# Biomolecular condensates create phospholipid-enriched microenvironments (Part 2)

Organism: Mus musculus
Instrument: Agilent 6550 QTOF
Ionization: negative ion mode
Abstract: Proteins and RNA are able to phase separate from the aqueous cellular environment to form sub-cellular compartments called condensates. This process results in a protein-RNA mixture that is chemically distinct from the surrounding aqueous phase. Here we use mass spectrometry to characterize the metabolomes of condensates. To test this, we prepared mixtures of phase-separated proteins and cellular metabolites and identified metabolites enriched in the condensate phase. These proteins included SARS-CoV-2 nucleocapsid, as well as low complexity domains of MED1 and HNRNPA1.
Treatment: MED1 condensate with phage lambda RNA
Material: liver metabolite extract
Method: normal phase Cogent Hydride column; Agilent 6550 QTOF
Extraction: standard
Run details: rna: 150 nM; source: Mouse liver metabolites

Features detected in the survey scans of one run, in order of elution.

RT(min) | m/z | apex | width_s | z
2.13 | 368.009 | 1.2e4 | 20 | -
2.14 | 87.045 | 1.6e4 | 11 | -
2.14 | 282.999 | 1.4e4 | 31 | -
2.14 | 294.180 | 1.2e4 | 19 | -
2.14 | 729.024 | 1.1e4 | 15 | -
2.14 | 460.013 | 1.1e4 | 11 | -
2.14 | 512.019 | 1.1e4 | 17 | -
2.16 | 213.015 | 4.6e4 | 20 | -
2.16 | 426.998 | 1.8e4 | 63 | -
2.16 | 515.014 | 1.5e4 | 40 | -
2.16 | 534.018 | 1.1e4 | 12 | -
2.18 | 507.272 | 2.7e4 | 25 | -
2.18 | 351.221 | 2.5e4 | 37 | -
2.18 | 509.288 | 2.4e4 | 27 | -
2.18 | 435.083 | 1.8e4 | 40 | -
2.18 | 370.998 | 1.6e4 | 46 | -
2.18 | 421.005 | 1.5e4 | 45 | -
2.18 | 402.009 | 1.3e4 | 37 | -
2.18 | 649.026 | 1.3e4 | 21 | -
2.19 | 339.007 | 1.5e4 | 41 | -
2.19 | 236.998 | 1.5e4 | 41 | -
2.19 | 300.015 | 1.5e4 | 20 | -
2.19 | 445.007 | 1.4e4 | 77 | -
2.19 | 276.024 | 1.3e4 | 27 | -
2.19 | 484.015 | 1.2e4 | 7 | -
2.21 | 387.006 | 1.6e4 | 45 | -
2.23 | 373.008 | 2.3e4 | 101 | -
2.23 | 262.998 | 1.5e4 | 9 | -
2.23 | 219.996 | 1.3e4 | 6 | -
2.23 | 456.015 | 1.1e4 | 7 | -
2.23 | 504.015 | 1.0e4 | 7 | -
2.23 | 476.016 | 1.0e4 | 7 | -
2.24 | 487.014 | 1.7e4 | 50 | -
2.24 | 319.001 | 1.7e4 | 47 | -
2.24 | 307.003 | 1.6e4 | 73 | -
2.24 | 357.005 | 1.6e4 | 51 | -
2.24 | 429.011 | 1.5e4 | 27 | -
2.24 | 103.003 | 1.2e4 | 18 | -
2.24 | 450.014 | 1.1e4 | 10 | -
2.24 | 556.021 | 1.1e4 | 5 | -
2.26 | 254.988 | 3.8e4 | 26 | -
2.26 | 272.046 | 1.8e4 | 19 | -
2.26 | 272.999 | 1.6e4 | 26 | -
2.26 | 325.002 | 1.5e4 | 43 | -
2.26 | 384.012 | 1.4e4 | 40 | -
2.26 | 307.101 | 1.4e4 | 9 | -
2.26 | 299.002 | 1.4e4 | 7 | -
2.26 | 443.010 | 1.3e4 | 39 | -
2.28 | 39.004 | 4.0e4 | 129 | -
2.28 | 282.037 | 3.7e4 | 11 | -
2.28 | 306.052 | 2.5e4 | 11 | -
2.28 | 303.083 | 1.6e4 | 9 | -
2.28 | 304.023 | 1.5e4 | 11 | -
2.28 | 290.010 | 1.5e4 | 18 | -
2.28 | 350.010 | 1.3e4 | 35 | -
2.29 | 189.041 | 5.0e4 | 17 | -
2.29 | 111.018 | 4.5e4 | 14 | -
2.29 | 343.002 | 3.1e4 | 114 | -
2.29 | 458.999 | 2.7e4 | 78 | -
2.29 | 332.174 | 2.3e4 | 19 | -
2.29 | 425.012 | 2.3e4 | 21 | -
2.29 | 242.177 | 2.3e4 | 19 | -
2.29 | 379.252 | 2.2e4 | 34 | -
2.29 | 351.011 | 2.1e4 | 9 | -
2.29 | 255.088 | 2.0e4 | 28 | -
2.29 | 212.980 | 2.0e4 | 78 | -
2.29 | 204.993 | 1.9e4 | 101 | -
2.29 | 213.055 | 1.7e4 | 12 | -
2.29 | 158.106 | 1.4e4 | 9 | -
2.29 | 128.998 | 1.3e4 | 14 | -
2.29 | 424.014 | 1.3e4 | 21 | -
2.29 | 269.249 | 1.3e4 | 7 | -
2.29 | 241.217 | 1.3e4 | 7 | -
2.29 | 332.013 | 1.3e4 | 11 | -
2.29 | 448.018 | 1.2e4 | 22 | -
2.29 | 197.014 | 1.2e4 | 7 | -
2.31 | 182.031 | 4.4e4 | 32 | -
2.31 | 325.181 | 2.3e4 | 72 | -
2.31 | 370.115 | 2.2e4 | 11 | -
2.31 | 361.005 | 1.8e4 | 39 | -
2.31 | 355.004 | 1.7e4 | 23 | -
2.31 | 394.998 | 1.6e4 | 81 | -
2.31 | 323.004 | 1.5e4 | 40 | -
2.31 | 146.043 | 1.5e4 | 8 | -
2.31 | 283.082 | 1.4e4 | 14 | -
2.31 | 250.999 | 1.4e4 | 43 | -
2.31 | 143.108 | 1.3e4 | 10 | -
2.31 | 360.006 | 1.2e4 | 11 | -
2.31 | 339.199 | 1.2e4 | 13 | -
2.31 | 429.082 | 1.2e4 | 8 | -
2.31 | 426.014 | 1.1e4 | 16 | -
2.33 | 401.106 | 4.6e4 | 9 | -
2.33 | 114.031 | 2.6e4 | 14 | -
2.33 | 171.139 | 1.5e4 | 14 | -
2.33 | 97.004 | 1.5e4 | 8 | -
2.33 | 489.012 | 1.3e4 | 40 | -
2.33 | 366.015 | 1.2e4 | 34 | -
2.34 | 94.981 | 4.0e4 | 33 | -
2.34 | 108.487 | 2.0e4 | 26 | -
2.34 | 331.001 | 2.0e4 | 24 | -
2.34 | 333.022 | 1.8e4 | 7 | -
2.34 | 236.100 | 1.2e4 | 16 | -
2.36 | 324.999 | 1.7e4 | 23 | -
2.36 | 228.027 | 1.6e4 | 8 | -
2.36 | 101.002 | 1.4e4 | 39 | -
2.36 | 159.066 | 1.4e4 | 7 | -
2.36 | 307.102 | 1.4e4 | 6 | -
2.38 | 184.007 | 3.0e4 | 21 | -
2.38 | 330.041 | 2.5e4 | 33 | -
2.38 | 333.003 | 1.5e4 | 9 | -
2.38 | 348.002 | 1.4e4 | 28 | -
2.38 | 374.010 | 1.3e4 | 41 | -
2.39 | 405.021 | 4.6e4 | 173 | 1
2.39 | 135.972 | 1.7e4 | 44 | -
2.39 | 275.001 | 1.5e4 | 43 | -
2.39 | 439.009 | 1.3e4 | 42 | -
2.41 | 590.150 | 2.6e4 | 12 | -
2.41 | 548.023 | 2.2e4 | 26 | -
2.41 | 311.169 | 2.0e4 | 57 | -
2.41 | 510.068 | 1.4e4 | 6 | -
2.42 | 124.008 | 4.5e4 | 20 | -
2.42 | 317.043 | 4.1e4 | 5 | -
2.42 | 259.002 | 2.7e4 | 108 | -
2.42 | 154.018 | 2.4e4 | 19 | -
2.42 | 255.938 | 2.4e4 | 13 | -
2.42 | 401.009 | 1.6e4 | 49 | -
2.42 | 307.078 | 1.4e4 | 6 | -
2.44 | 254.992 | 2.4e4 | 19 | -
2.44 | 196.905 | 2.0e4 | 48 | -
2.44 | 118.928 | 1.9e4 | 63 | -
2.44 | 622.132 | 1.7e4 | 48 | -
2.44 | 419.008 | 1.6e4 | 84 | -
2.44 | 225.001 | 1.5e4 | 72 | -
2.44 | 60.017 | 1.5e4 | 16 | -
2.47 | 491.013 | 1.6e4 | 10 | -
2.47 | 302.009 | 1.5e4 | 35 | -
2.49 | 473.027 | 3.4e4 | 13 | -
2.49 | 347.004 | 2.9e4 | 201 | -
2.49 | 238.984 | 2.1e4 | 16 | -
2.52 | 250.953 | 4.4e4 | 16 | -
2.54 | 192.912 | 1.8e4 | 43 | -
2.54 | 288.998 | 1.6e4 | 58 | -
2.56 | 336.899 | 4.6e4 | 27 | -
2.56 | 209.003 | 1.7e4 | 8 | -
2.57 | 258.922 | 2.2e4 | 26 | -
2.57 | 134.047 | 1.9e4 | 24 | -
2.57 | 182.996 | 1.9e4 | 47 | -
2.57 | 386.019 | 1.8e4 | 9 | -
2.57 | 119.035 | 1.6e4 | 14 | -
2.59 | 333.033 | 2.8e4 | 21 | -
2.59 | 503.008 | 2.0e4 | 77 | -
2.59 | 337.002 | 1.6e4 | 7 | -
2.59 | 339.009 | 1.5e4 | 25 | -
2.61 | 379.252 | 2.1e4 | 9 | -
2.62 | 219.489 | 3.7e4 | 21 | -
2.62 | 171.139 | 2.1e4 | 11 | -
2.62 | 178.050 | 1.9e4 | 31 | -
2.62 | 143.108 | 1.8e4 | 5 | -
2.62 | 274.996 | 1.6e4 | 11 | -
2.62 | 394.996 | 1.5e4 | 24 | -
2.64 | 503.268 | 4.3e4 | 20 | -
2.64 | 330.042 | 3.2e4 | 23 | -
2.64 | 202.106 | 2.0e4 | 10 | -
2.64 | 157.124 | 2.0e4 | 10 | -
2.64 | 255.088 | 1.8e4 | 10 | -
2.64 | 272.062 | 1.7e4 | 5 | -
2.64 | 213.187 | 1.7e4 | 7 | -
2.64 | 320.998 | 1.6e4 | 8 | -
2.64 | 256.237 | 1.6e4 | 7 | -
2.64 | 455.010 | 1.6e4 | 24 | -
2.64 | 352.009 | 1.4e4 | 7 | -
2.66 | 272.995 | 4.6e4 | 15 | -
2.66 | 132.924 | 4.5e4 | 119 | -
2.66 | 174.955 | 4.2e4 | 16 | -
2.66 | 151.061 | 4.2e4 | 10 | -
2.66 | 332.174 | 3.1e4 | 20 | -
2.66 | 235.923 | 3.0e4 | 17 | -
2.66 | 227.202 | 2.7e4 | 27 | -
2.66 | 131.035 | 2.5e4 | 43 | -
2.66 | 88.004 | 2.4e4 | 62 | -
2.66 | 123.545 | 2.1e4 | 14 | -
2.66 | 295.889 | 2.1e4 | 9 | -
2.66 | 407.281 | 2.0e4 | 7 | -
2.66 | 159.066 | 1.9e4 | 9 | -
2.66 | 269.249 | 1.9e4 | 7 | -
2.66 | 352.858 | 1.9e4 | 4 | -
2.66 | 290.016 | 1.8e4 | 22 | -
2.66 | 351.221 | 1.8e4 | 10 | -
2.66 | 405.267 | 1.7e4 | 9 | -
2.66 | 199.171 | 1.7e4 | 6 | -
2.66 | 297.280 | 1.7e4 | 5 | -
2.66 | 307.103 | 1.6e4 | 14 | -
2.66 | 810.528 | 1.5e4 | 13 | -
2.67 | 302.054 | 4.4e4 | 20 | -
2.67 | 173.959 | 3.9e4 | 20 | -
2.67 | 187.072 | 3.7e4 | 22 | -
2.67 | 158.106 | 3.0e4 | 19 | -
2.67 | 463.188 | 2.9e4 | 19 | -
2.67 | 127.016 | 2.8e4 | 12 | -
2.67 | 132.997 | 2.0e4 | 5 | -
2.67 | 215.067 | 1.8e4 | 39 | -
2.67 | 284.268 | 1.8e4 | 6 | -
2.67 | 241.217 | 1.7e4 | 8 | -
2.69 | 143.082 | 2.0e4 | 17 | -
2.72 | 204.994 | 1.7e4 | 26 | -
2.72 | 209.029 | 1.6e4 | 11 | -
2.74 | 165.040 | 3.2e4 | 22 | -
2.74 | 167.020 | 1.9e4 | 13 | -
2.75 | 234.996 | 3.0e4 | 89 | -
2.77 | 190.996 | 1.6e4 | 10 | -
2.77 | 923.549 | 1.5e4 | 12 | -
2.79 | 176.999 | 2.9e4 | 107 | -
2.79 | 140.985 | 1.6e4 | 16 | -
2.79 | 531.014 | 1.3e4 | 11 | -
2.81 | 208.987 | 3.0e4 | 21 | -
2.81 | 238.019 | 2.3e4 | 16 | -
2.81 | 481.131 | 2.0e4 | 19 | -
2.81 | 367.050 | 1.9e4 | 16 | -
2.81 | 113.025 | 1.9e4 | 13 | -
2.81 | 499.011 | 1.4e4 | 16 | -
2.81 | 485.006 | 1.3e4 | 10 | -
2.82 | 71.014 | 2.9e4 | 21 | -
2.82 | 470.026 | 2.0e4 | 14 | -
2.82 | 449.011 | 1.5e4 | 29 | -
2.82 | 375.005 | 1.5e4 | 13 | -
2.82 | 419.009 | 1.4e4 | 8 | -
2.82 | 356.997 | 1.4e4 | 6 | -
2.82 | 334.018 | 1.3e4 | 8 | -
2.82 | 505.069 | 1.2e4 | 5 | -
2.84 | 72.993 | 1.4e4 | 11 | -
2.84 | 489.119 | 1.3e4 | 10 | -
2.84 | 236.999 | 1.3e4 | 9 | -
2.85 | 358.039 | 1.8e4 | 6 | -
2.85 | 208.935 | 1.6e4 | 16 | -
2.87 | 437.014 | 1.9e4 | 22 | -
2.87 | 126.905 | 1.8e4 | 27 | -
2.87 | 290.010 | 1.7e4 | 6 | -
2.87 | 541.007 | 1.4e4 | 11 | -
2.89 | 168.990 | 4.7e4 | 251 | -
2.89 | 213.002 | 1.5e4 | 14 | -
2.89 | 188.060 | 1.5e4 | 12 | -
2.89 | 352.009 | 1.4e4 | 11 | -
2.89 | 264.999 | 1.4e4 | 11 | -
2.89 | 449.099 | 1.3e4 | 9 | -
2.90 | 361.024 | 3.4e4 | 26 | -
2.90 | 238.985 | 2.1e4 | 26 | -
2.90 | 209.003 | 1.6e4 | 11 | -
2.90 | 313.005 | 1.4e4 | 10 | -
2.90 | 645.086 | 1.2e4 | 7 | -
2.92 | 356.991 | 1.9e4 | 11 | -
2.94 | 125.001 | 2.1e4 | 23 | -
2.95 | 279.001 | 4.7e4 | 18 | -
2.95 | 370.998 | 1.5e4 | 17 | -
2.97 | 523.010 | 1.4e4 | 14 | -
2.97 | 453.004 | 1.4e4 | 12 | -
2.99 | 357.097 | 2.4e4 | 12 | -
2.99 | 44.997 | 2.0e4 | 16 | -
2.99 | 320.992 | 2.0e4 | 30 | -
3.00 | 334.062 | 2.4e4 | 62 | -
3.04 | 186.046 | 2.8e4 | 15 | -
3.04 | 387.025 | 2.7e4 | 13 | -
3.04 | 338.066 | 2.0e4 | 27 | -
3.05 | 287.992 | 3.3e4 | 18 | -
3.07 | 269.983 | 3.0e4 | 17 | -
3.07 | 622.132 | 2.2e4 | 43 | -
3.07 | 254.998 | 1.9e4 | 23 | -
3.09 | 503.091 | 2.0e4 | 8 | -
3.09 | 192.912 | 2.0e4 | 21 | -
3.09 | 331.017 | 1.9e4 | 27 | -
3.10 | 260.023 | 3.0e4 | 20 | -
3.10 | 271.985 | 2.0e4 | 8 | -
3.12 | 115.944 | 2.5e4 | 18 | -
3.14 | 473.027 | 3.0e4 | 34 | -
3.14 | 119.035 | 2.3e4 | 20 | -
3.17 | 127.002 | 2.1e4 | 96 | -
3.19 | 262.993 | 2.7e4 | 36 | -
3.19 | 468.996 | 2.6e4 | 44 | -
3.19 | 196.905 | 2.4e4 | 32 | -
3.19 | 361.999 | 1.9e4 | 29 | -
3.20 | 605.156 | 4.3e4 | 110 | -
3.20 | 149.046 | 4.3e4 | 17 | -
3.20 | 286.999 | 1.8e4 | 7 | -
3.25 | 301.006 | 3.9e4 | 20 | -
3.25 | 223.026 | 3.2e4 | 10 | -
3.25 | 144.030 | 2.1e4 | 12 | -
3.29 | 199.038 | 2.3e4 | 9 | -
3.32 | 158.083 | 1.9e4 | 8 | -
3.35 | 369.007 | 2.4e4 | 116 | -
3.35 | 269.088 | 1.9e4 | 6 | -
3.45 | 294.890 | 3.3e4 | 31 | -
3.45 | 193.036 | 3.0e4 | 17 | -
3.47 | 80.965 | 2.8e4 | 11 | -
3.47 | 311.902 | 2.6e4 | 20 | -
3.47 | 312.901 | 2.1e4 | 14 | -
3.50 | 333.037 | 4.2e4 | 51 | -
3.50 | 337.078 | 3.9e4 | 14 | -
3.55 | 158.106 | 2.5e4 | 36 | -
3.58 | 266.947 | 2.3e4 | 7 | -
3.62 | 343.081 | 4.2e4 | 17 | -
3.62 | 146.042 | 2.1e4 | 8 | -
3.65 | 332.174 | 2.6e4 | 35 | -
3.67 | 283.264 | 2.6e4 | 26 | -
3.67 | 460.115 | 2.6e4 | 14 | -
3.68 | 151.013 | 4.2e4 | 10 | -
3.70 | 168.024 | 4.2e4 | 33 | -
3.70 | 114.934 | 3.1e4 | 121 | -
3.71 | 255.233 | 3.2e4 | 34 | -
3.71 | 911.379 | 3.0e4 | 15 | -
3.75 | 190.036 | 3.9e4 | 201 | -
3.80 | 533.102 | 3.2e4 | 9 | -
3.80 | 597.304 | 2.7e4 | 9 | -
3.81 | 105.019 | 3.6e4 | 12 | -
3.91 | 324.130 | 3.1e4 | 8 | -
3.98 | 103.004 | 2.9e4 | 19 | -
4.00 | 131.035 | 2.8e4 | 20 | -
4.00 | 571.289 | 2.6e4 | 5 | -
4.03 | 317.002 | 5.1e4 | 61 | -
4.03 | 262.972 | 3.1e4 | 26 | -
4.03 | 85.029 | 2.8e4 | 19 | -
4.05 | 239.023 | 4.2e4 | 59 | -
4.05 | 36.965 | 2.8e4 | 17 | -
4.05 | 376.975 | 2.7e4 | 7 | -
4.06 | 401.076 | 4.6e4 | 20 | -
4.06 | 87.009 | 4.0e4 | 32 | -
4.06 | 351.019 | 2.5e4 | 9 | -
4.08 | 221.012 | 4.8e4 | 72 | -
4.08 | 193.036 | 3.5e4 | 21 | -
4.09 | 118.981 | 4.5e4 | 21 | -
4.09 | 165.040 | 3.0e4 | 12 | -
4.11 | 71.014 | 5.1e4 | 39 | -
4.11 | 148.992 | 5.0e4 | 63 | -
4.13 | 239.078 | 4.3e4 | 37 | -
4.13 | 331.035 | 3.0e4 | 24 | -
4.16 | 235.572 | 3.4e4 | 29 | -
4.23 | 463.188 | 3.8e4 | 63 | -
4.46 | 197.056 | 3.1e4 | 22 | -
4.48 | 383.101 | 4.3e4 | 25 | -
4.51 | 282.085 | 4.6e4 | 24 | -
4.51 | 294.983 | 3.0e4 | 43 | -
4.61 | 211.022 | 3.9e4 | 14 | -
4.61 | 587.343 | 3.2e4 | 15 | -
4.67 | 134.895 | 2.9e4 | 27 | -
4.67 | 215.065 | 2.7e4 | 15 | -
4.69 | 114.934 | 3.4e4 | 49 | -
4.71 | 226.996 | 2.6e4 | 23 | -
4.72 | 118.991 | 4.3e4 | 104 | -
4.72 | 255.233 | 3.6e4 | 62 | -
4.72 | 165.020 | 2.5e4 | 12 | -
4.76 | 192.991 | 2.7e4 | 55 | -
4.76 | 252.997 | 2.4e4 | 28 | -
4.77 | 244.989 | 2.5e4 | 30 | -
4.82 | 195.906 | 3.3e4 | 37 | -
4.87 | 39.004 | 3.0e4 | 85 | -
4.89 | 605.156 | 4.3e4 | 56 | -
4.89 | 154.948 | 3.2e4 | 77 | -
4.89 | 293.892 | 2.6e4 | 9 | -
4.91 | 283.264 | 3.0e4 | 32 | -
4.96 | 88.004 | 2.7e4 | 14 | -
5.04 | 294.984 | 2.3e4 | 13 | -
5.05 | 762.508 | 2.8e4 | 15 | -
5.15 | 252.997 | 2.4e4 | 8 | -
5.20 | 168.015 | 3.8e4 | 11 | -
5.22 | 860.195 | 3.2e4 | 8 | -
5.27 | 616.105 | 3.0e4 | 17 | -
5.37 | 187.073 | 4.7e4 | 119 | -
5.39 | 158.106 | 4.7e4 | 69 | -
5.39 | 143.083 | 3.2e4 | 52 | -
5.40 | 123.545 | 3.7e4 | 47 | -
5.43 | 132.924 | 5.0e4 | 142 | -
5.43 | 154.950 | 2.7e4 | 9 | -
5.58 | 333.038 | 4.1e4 | 123 | -
5.60 | 580.152 | 2.9e4 | 9 | -
5.78 | 514.284 | 3.4e4 | 10 | -
5.82 | 289.469 | 3.4e4 | 7 | -
6.13 | 168.987 | 3.3e4 | 11 | -
6.21 | 622.133 | 2.5e4 | 9 | -
6.34 | 762.508 | 3.3e4 | 5 | -
6.34 | 1054.598 | 2.9e4 | 5 | -
6.41 | 458.120 | 4.4e4 | 7 | -
6.46 | 306.041 | 4.3e4 | 36 | -
6.46 | 191.020 | 3.9e4 | 134 | -
6.51 | 742.539 | 3.4e4 | 4 | -
6.56 | 716.522 | 4.1e4 | 5 | -
6.58 | 688.492 | 3.4e4 | 4 | -
6.64 | 499.051 | 4.9e4 | 9 | -
6.66 | 874.095 | 5.0e4 | 8 | -
6.66 | 749.080 | 4.3e4 | 7 | -
6.87 | 68.996 | 2.6e4 | 9 | -
7.06 | 195.051 | 4.4e4 | 30 | -
7.32 | 224.024 | 4.9e4 | 11 | -
7.34 | 138.984 | 3.1e4 | 10 | -
7.34 | 138.971 | 3.0e4 | 4 | -
7.40 | 100.934 | 2.9e4 | 24 | -
7.67 | 389.050 | 2.9e4 | 15 | -
7.75 | 324.094 | 4.2e4 | 11 | -
8.00 | 203.084 | 4.0e4 | 4 | -
8.00 | 203.104 | 2.8e4 | 19 | -
8.05 | 452.278 | 3.4e4 | 4 | -
8.08 | 565.128 | 3.9e4 | 6 | -
8.20 | 389.015 | 3.3e4 | 50 | -
